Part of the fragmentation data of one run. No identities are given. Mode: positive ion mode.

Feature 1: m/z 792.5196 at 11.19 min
strong (>30%): 327.034 407.418 431.216 499.002 517.166 584.974 671.136 689.194 757.619 775.227
medium (5-30%): 240.885 345.179 412.848 498.402 586.141 603.218 670.515 672.145 690.238 757.003 758.603 776.222

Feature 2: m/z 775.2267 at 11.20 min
strong (>30%): 431.250 498.837 517.088 584.872 603.248 670.845 689.269 757.253
medium (5-30%): 241.002 326.976 345.212 412.501 413.236 499.932 585.965 671.874 690.337 756.521
weak (<5%): 414.157 497.042 518.146 758.392

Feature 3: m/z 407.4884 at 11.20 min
strong (>30%): 360.393
medium (5-30%): 361.383
weak (<5%): 362.335 389.319 405.336

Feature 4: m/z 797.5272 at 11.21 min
strong (>30%): 453.268 539.267 625.304 711.388 712.385
medium (5-30%): 281.226 367.331 368.450 406.481 413.412 454.434 523.567 540.357 551.498 626.368 691.667 713.493 760.784 778.284 779.626 795.483
weak (<5%): 777.597

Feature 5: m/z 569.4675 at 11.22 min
strong (>30%): 532.578 549.477 550.382 551.341 552.543 553.459 567.445
medium (5-30%): 158.912 197.123 327.389 371.201 388.684 397.412 443.403 467.367 489.250 508.345 509.200 522.545 523.443 524.546 534.204

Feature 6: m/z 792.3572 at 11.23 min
strong (>30%): 326.889 406.462 407.465 412.854 431.203 499.012 517.153 584.932 671.049 689.147 757.687 775.203
medium (5-30%): 240.891 345.113 408.454 586.058 603.306 670.410 672.071 690.195 756.948 776.301

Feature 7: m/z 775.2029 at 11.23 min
strong (>30%): 412.689 498.938 517.235 584.961 670.974 689.255 757.130
medium (5-30%): 241.041 327.162 345.040 431.251 498.031 584.351 603.377 672.031
weak (<5%): 500.135 518.229 586.203 690.211 736.801 743.991 756.029

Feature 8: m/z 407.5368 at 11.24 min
strong (>30%): 360.410
medium (5-30%): 361.431
weak (<5%): 405.336

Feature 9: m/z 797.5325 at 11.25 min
strong (>30%): 453.253 539.296 625.330 711.383 712.412
medium (5-30%): 281.193 367.151 368.368 406.436 454.348 523.528 540.289 551.708 626.372 713.458 759.734 760.731 763.651 777.450 778.174 779.729 795.605

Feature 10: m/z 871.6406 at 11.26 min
strong (>30%): 215.239 429.354 443.331 643.429 657.405 785.452
medium (5-30%): 425.386 430.377 444.441 511.410 529.447 557.511 571.430 621.518 639.502 658.469 725.639 767.519 771.371 786.513 835.634 853.578

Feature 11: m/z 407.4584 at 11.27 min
strong (>30%): 361.432
medium (5-30%): 405.349
weak (<5%): 363.392 389.332 391.480

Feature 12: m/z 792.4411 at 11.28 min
strong (>30%): 326.971 406.456 407.478 412.821 431.274 498.943 517.199 585.178 603.310 670.935 689.215 757.696 775.258
medium (5-30%): 241.095 345.133 498.191 584.505 586.196 672.046 690.305 757.007 776.251

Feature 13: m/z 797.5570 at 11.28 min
strong (>30%): 453.316 539.236 625.366 711.395 712.406 795.598
medium (5-30%): 367.255 368.391 406.379 454.330 523.554 524.693 540.322 551.748 626.419 674.075 713.522 760.607 763.390 777.639 778.519 779.607

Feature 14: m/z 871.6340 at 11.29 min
strong (>30%): 429.324 443.455 657.509 785.498
medium (5-30%): 215.233 229.144 297.338 425.349 430.387 444.397 511.436 557.522 571.442 639.509 643.493 658.571 725.492 767.559 786.574 835.505 853.463 854.381

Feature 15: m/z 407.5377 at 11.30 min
strong (>30%): 360.396
medium (5-30%): 361.343
weak (<5%): 362.398 405.348

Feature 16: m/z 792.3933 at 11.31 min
strong (>30%): 326.925 407.475 412.915 431.169 498.997 517.197 585.027 603.268 670.937 689.162 757.458 775.275
medium (5-30%): 240.981 345.162 408.451 584.398 586.088 672.017 690.237 758.536 774.668 776.291

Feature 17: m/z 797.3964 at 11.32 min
strong (>30%): 453.299 523.551 539.422 625.330 711.473
medium (5-30%): 281.149 367.244 412.358 413.434 454.279 540.382 541.313 551.551 626.272 712.455 713.500 763.451 777.681 778.589 779.808 780.870 795.549

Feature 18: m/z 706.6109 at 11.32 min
strong (>30%): 671.493 672.520
medium (5-30%): 689.292 690.426
weak (<5%): 687.041 704.578

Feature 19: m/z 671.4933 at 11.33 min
strong (>30%): 229.267 439.417 443.345 457.348 653.429
medium (5-30%): 211.201 215.225 297.360 339.287 357.224 425.430 440.350 444.255 458.438 475.341 525.384 526.507 567.477 571.469 585.365 635.351 654.515

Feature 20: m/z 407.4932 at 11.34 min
strong (>30%): 361.433
medium (5-30%): 362.438 405.467
weak (<5%): 239.212 321.252 363.424 389.200

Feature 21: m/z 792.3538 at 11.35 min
strong (>30%): 326.857 406.369 407.449 431.169 498.840 517.164 585.069 689.227 757.643 775.161
medium (5-30%): 240.973 345.306 408.477 412.931 499.978 586.037 603.161 670.505 671.110 690.350 756.826 776.237

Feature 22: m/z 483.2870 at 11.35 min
strong (>30%): 337.118 421.252 465.420 466.415
medium (5-30%): 283.344 338.187 422.710 423.380 424.339 427.506 445.491 463.464 464.528 467.229 481.474
weak (<5%): 226.198 347.361 384.080 426.525 429.172 437.013 447.414

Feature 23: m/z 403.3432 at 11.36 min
strong (>30%): 341.064 358.397 385.365
medium (5-30%): 171.200 213.226 236.276 237.280 257.321 329.177 330.369 335.203 342.191 343.288 355.426 359.278 360.419 367.247 373.247 383.329 386.238 387.301 401.399

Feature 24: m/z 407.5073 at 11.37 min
strong (>30%): 360.436
medium (5-30%): 361.413
weak (<5%): 389.389 405.339

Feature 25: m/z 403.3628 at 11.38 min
strong (>30%): 341.071 342.228 359.374 383.449 385.255 401.353
medium (5-30%): 151.183 212.983 263.125 301.280 329.105 343.262 345.417 355.345 356.388 371.227 372.129 384.276 386.312 387.134 388.252 398.122

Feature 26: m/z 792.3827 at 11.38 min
strong (>30%): 406.457 407.433 757.511 775.179
medium (5-30%): 241.040 326.812 345.191 412.999 431.182 498.375 499.014 517.262 584.414 585.031 585.974 603.225 671.035 672.009 689.265 690.318 755.565 776.152

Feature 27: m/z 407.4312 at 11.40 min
strong (>30%): 360.349
medium (5-30%): 361.386
weak (<5%): 362.422 405.253

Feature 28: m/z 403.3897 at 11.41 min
strong (>30%): 341.018 358.436 384.780
medium (5-30%): 201.252 212.962 275.300 334.746 342.146 343.381 359.376 360.695 367.428 383.454 386.436 387.185 388.124 401.323
weak (<5%): 225.047 237.290 258.316 267.146 359.995

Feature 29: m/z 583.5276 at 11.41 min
strong (>30%): 564.480 565.480
medium (5-30%): 521.212 522.217 546.510 547.619 563.483 566.464 567.445 581.439
weak (<5%): 263.233 291.104 311.024 315.361 341.230 371.311 395.702 400.966 505.514 523.261 537.380 548.334

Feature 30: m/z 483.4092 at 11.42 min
strong (>30%): 337.231 421.357 423.096 465.375 481.457
medium (5-30%): 282.802 338.246 379.112 413.461 424.161 463.358 464.345 466.428 467.503
weak (<5%): 237.204 269.068 293.163 309.223 367.237 399.313 437.258 445.071

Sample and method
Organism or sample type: Halococcoides cellulosivorans
Instrument: LTQ XL
Sample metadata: material: archaeal biomass lipid extract; setting: hypersaline lake isolate
Data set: Lipidome of archaea From Hypersaline Lakes2
